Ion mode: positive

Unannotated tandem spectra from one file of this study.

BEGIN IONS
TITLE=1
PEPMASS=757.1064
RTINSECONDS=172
332.0623 3
353.0792 3
363.0826 3
371.0713 100
379.0582 5
410.0782 52
411.0789 9
625.2812 4
644.1480 45
645.1501 13
647.1564 62
648.1595 17
649.1622 6
709.1270 6
747.1523 6
757.1067 21
END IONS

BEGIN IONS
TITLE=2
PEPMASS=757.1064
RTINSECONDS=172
92.0264 18
388.9938 75
402.9731 23
405.9977 21
407.0048 48
431.0023 24
457.0160 17
467.0050 20
533.0346 100
679.0925 50
END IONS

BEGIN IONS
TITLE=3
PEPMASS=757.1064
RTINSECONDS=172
388.9942 83
402.9713 29
405.9998 19
407.0032 53
431.0012 28
533.0348 100
679.0975 45
END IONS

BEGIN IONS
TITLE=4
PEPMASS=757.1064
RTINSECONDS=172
92.0253 69
388.9938 46
407.0034 42
533.0309 100
END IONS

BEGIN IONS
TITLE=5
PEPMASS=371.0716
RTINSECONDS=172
85.0288 4
250.9386 3
293.1645 100
317.0665 6
341.0704 9
END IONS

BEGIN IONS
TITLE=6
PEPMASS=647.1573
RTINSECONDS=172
331.0996 29
647.1569 100
END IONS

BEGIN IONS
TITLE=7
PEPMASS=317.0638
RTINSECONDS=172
92.0275 15
153.0176 8
285.0374 6
302.0416 15
317.0646 100
END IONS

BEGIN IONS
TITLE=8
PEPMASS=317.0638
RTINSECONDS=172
153.0181 5
302.0410 16
317.0647 100
END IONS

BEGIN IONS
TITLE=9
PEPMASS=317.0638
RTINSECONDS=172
302.0419 15
317.0656 100
END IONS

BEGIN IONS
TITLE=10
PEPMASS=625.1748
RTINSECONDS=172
317.0650 100
END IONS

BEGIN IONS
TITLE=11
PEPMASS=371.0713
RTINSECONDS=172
332.0623 3
353.0792 3
363.0826 3
371.0713 100
END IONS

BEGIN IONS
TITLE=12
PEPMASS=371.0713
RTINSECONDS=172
71.0497 32
85.0289 46
92.0271 45
232.9276 42
250.9382 44
317.0647 59
341.0701 100
END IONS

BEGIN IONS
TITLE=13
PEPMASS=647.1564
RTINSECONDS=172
92.0267 27
647.1558 100
END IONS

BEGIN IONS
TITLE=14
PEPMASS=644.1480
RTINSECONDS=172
371.0713 16
410.0782 8
625.1748 100
626.1777 32
627.1802 8
644.1480 7
END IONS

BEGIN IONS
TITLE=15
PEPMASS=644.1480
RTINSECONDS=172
98.9753 6
129.0544 19
143.0013 7
158.9961 8
161.0118 9
177.0069 9
203.0221 7
219.0176 17
317.0649 100
318.0690 10
341.0714 5
373.0215 6
391.0328 55
392.0370 6
409.0432 21
433.0431 7
486.1201 7
490.0928 19
490.5932 7
499.0517 8
517.0649 8
644.1486 41
END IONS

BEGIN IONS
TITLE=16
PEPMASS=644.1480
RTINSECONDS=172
317.0647 100
391.0334 55
END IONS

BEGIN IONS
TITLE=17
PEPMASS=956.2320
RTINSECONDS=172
371.0713 16
410.0782 8
625.1748 100
626.1777 32
627.1802 8
644.1480 7
647.1564 10
757.1067 3
END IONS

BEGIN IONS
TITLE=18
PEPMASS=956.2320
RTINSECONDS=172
219.0169 10
317.0648 100
318.0679 9
391.0331 37
409.0435 13
499.0558 9
644.1512 23
644.6485 12
645.1118 14
663.1232 11
END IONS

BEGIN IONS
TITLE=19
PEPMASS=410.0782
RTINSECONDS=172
353.0792 3
371.0713 100
379.0582 5
410.0782 52
END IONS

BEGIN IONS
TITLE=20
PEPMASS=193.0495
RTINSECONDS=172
192.0469 10
193.0495 100
END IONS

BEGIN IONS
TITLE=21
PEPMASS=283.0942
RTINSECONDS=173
191.1429 50
192.1461 7
209.1535 49
210.1568 7
223.0384 6
265.1024 6
283.0942 100
END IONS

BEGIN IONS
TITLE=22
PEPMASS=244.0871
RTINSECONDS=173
223.0384 7
225.5934 7
244.0871 100
END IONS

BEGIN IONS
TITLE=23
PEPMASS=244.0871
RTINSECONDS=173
79.0218 95
98.9754 92
107.0857 52
116.9860 67
133.1013 73
158.9964 74
176.9898 51
177.0068 71
191.1426 91
194.9998 100
214.0860 52
END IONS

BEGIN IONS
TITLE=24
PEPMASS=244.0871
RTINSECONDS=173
79.0216 100
92.0248 55
98.9753 93
116.9856 56
133.1012 71
137.0965 60
158.9964 56
176.9891 58
177.0070 75
191.1432 92
195.0001 75
214.0861 73
END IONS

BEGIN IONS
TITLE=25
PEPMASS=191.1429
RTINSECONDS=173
191.1429 100
END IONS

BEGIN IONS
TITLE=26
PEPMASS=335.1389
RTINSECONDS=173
335.1389 100
END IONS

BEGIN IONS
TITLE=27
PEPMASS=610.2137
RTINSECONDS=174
610.2141 100
END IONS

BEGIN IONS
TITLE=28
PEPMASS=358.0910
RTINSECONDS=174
257.1527 47
316.0988 33
358.0910 100
END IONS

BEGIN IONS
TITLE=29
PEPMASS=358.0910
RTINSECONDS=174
79.0215 84
137.0594 51
319.0840 100
END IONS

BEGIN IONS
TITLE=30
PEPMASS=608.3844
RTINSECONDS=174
578.1649 4
579.1707 100
580.1738 33
581.1797 8
608.3843 16
END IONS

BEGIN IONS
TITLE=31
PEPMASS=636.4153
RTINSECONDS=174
608.3843 100
609.3881 25
636.4153 75
END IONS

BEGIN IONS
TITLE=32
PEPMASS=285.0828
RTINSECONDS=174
213.0910 62
285.0828 100
END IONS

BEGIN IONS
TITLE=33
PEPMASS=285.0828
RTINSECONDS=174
79.0216 100
92.0257 50
END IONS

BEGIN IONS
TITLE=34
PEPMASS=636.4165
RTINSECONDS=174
92.0253 98
92.0307 100
END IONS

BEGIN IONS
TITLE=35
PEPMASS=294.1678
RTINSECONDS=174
294.1679 100
END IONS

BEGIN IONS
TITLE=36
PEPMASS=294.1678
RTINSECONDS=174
92.0266 2
294.1679 100
END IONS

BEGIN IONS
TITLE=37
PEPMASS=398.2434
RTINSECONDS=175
398.2430 100
END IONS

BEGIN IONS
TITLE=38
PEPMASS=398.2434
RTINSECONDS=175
177.0544 100
398.2407 29
END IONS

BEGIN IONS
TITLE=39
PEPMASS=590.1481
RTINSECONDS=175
297.1681 11
299.2116 18
476.2467 18
557.2129 21
558.2169 7
590.1483 100
END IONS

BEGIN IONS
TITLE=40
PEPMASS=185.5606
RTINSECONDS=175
62.0191 30
79.0216 58
84.9600 17
92.0277 19
114.9863 23
117.9796 14
123.9914 51
134.9198 11
144.9879 100
150.9509 17
153.9939 10
168.9612 34
END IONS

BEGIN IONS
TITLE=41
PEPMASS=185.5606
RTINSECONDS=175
62.0192 35
78.0139 13
79.0216 65
84.9600 22
114.9860 26
123.9913 48
124.9901 14
144.9877 100
145.9853 13
150.9512 15
168.9617 39
END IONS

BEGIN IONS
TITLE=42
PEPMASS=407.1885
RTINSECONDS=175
407.1885 100
END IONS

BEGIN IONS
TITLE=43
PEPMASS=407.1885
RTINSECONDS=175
69.0704 14
79.0217 83
92.0267 21
173.0597 13
197.0965 23
215.1060 37
225.1270 15
231.1374 14
259.0957 35
267.1743 27
273.1836 77
283.1682 51
301.1786 79
329.1743 100
END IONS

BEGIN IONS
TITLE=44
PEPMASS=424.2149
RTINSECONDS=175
79.0215 13
92.0268 26
215.1068 16
225.1275 11
259.0960 20
267.1737 10
273.1843 52
283.1682 29
301.1799 42
329.1742 100
END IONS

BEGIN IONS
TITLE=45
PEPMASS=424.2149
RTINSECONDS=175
79.0218 36
92.0263 43
273.1852 55
283.1690 28
301.1795 55
329.1748 100
END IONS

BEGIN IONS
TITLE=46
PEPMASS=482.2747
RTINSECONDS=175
273.1846 3
285.1847 5
301.1797 13
329.1746 100
330.1778 23
331.1808 3
346.2011 19
347.2045 4
391.2589 4
END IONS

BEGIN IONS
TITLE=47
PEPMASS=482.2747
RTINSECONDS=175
70.0657 54
137.0961 39
221.0440 18
292.1400 21
429.0815 15
482.2738 100
END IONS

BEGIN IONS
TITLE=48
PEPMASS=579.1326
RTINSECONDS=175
273.1846 3
285.1847 5
301.1797 13
329.1746 100
330.1778 23
331.1808 3
346.2011 19
347.2045 4
391.2589 4
579.1326 5
END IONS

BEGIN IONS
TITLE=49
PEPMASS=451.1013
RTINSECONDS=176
123.0438 5
147.0442 5
299.0546 100
299.0888 4
451.1018 59
END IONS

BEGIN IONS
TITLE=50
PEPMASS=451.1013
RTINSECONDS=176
92.0274 6
299.0545 100
451.1019 75
END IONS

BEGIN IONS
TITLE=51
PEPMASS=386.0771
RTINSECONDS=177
347.0748 22
348.0800 4
386.0771 100
END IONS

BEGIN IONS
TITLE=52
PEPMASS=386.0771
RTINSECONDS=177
71.0496 26
85.0287 35
92.0299 30
347.0745 75
356.0751 100
END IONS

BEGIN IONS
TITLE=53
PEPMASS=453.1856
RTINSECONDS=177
347.0748 22
348.0800 4
386.0771 100
425.0844 52
426.0836 9
453.1860 74
END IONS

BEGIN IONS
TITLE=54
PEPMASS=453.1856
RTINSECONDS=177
85.0288 9
138.0918 6
273.1229 11
291.1335 100
453.1854 18
END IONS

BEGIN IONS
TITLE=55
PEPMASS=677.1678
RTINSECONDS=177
331.1010 24
677.1685 100
END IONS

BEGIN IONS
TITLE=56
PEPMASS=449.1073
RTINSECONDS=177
287.0548 100
449.1073 11
END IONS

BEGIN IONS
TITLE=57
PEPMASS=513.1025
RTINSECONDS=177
176.0085 6
240.9872 8
256.9596 5
293.1646 100
294.1679 20
297.1957 16
298.1992 4
301.9571 7
313.1907 83
314.1938 17
319.0010 4
323.1750 3
481.1124 4
END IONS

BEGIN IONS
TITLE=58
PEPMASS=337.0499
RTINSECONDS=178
79.0216 61
92.0312 26
97.0286 24
298.0427 100
317.0650 37
END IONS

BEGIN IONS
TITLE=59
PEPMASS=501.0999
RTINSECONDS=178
501.0999 100
END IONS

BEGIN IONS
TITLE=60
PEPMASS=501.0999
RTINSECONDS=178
92.0272 67
501.0995 100
END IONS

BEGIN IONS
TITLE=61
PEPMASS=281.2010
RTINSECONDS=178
281.2010 100
END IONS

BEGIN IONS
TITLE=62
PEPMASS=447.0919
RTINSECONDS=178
271.0599 100
447.0919 11
END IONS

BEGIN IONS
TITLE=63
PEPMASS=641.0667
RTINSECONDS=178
271.0586 5
447.0919 100
448.0952 22
641.0668 4
END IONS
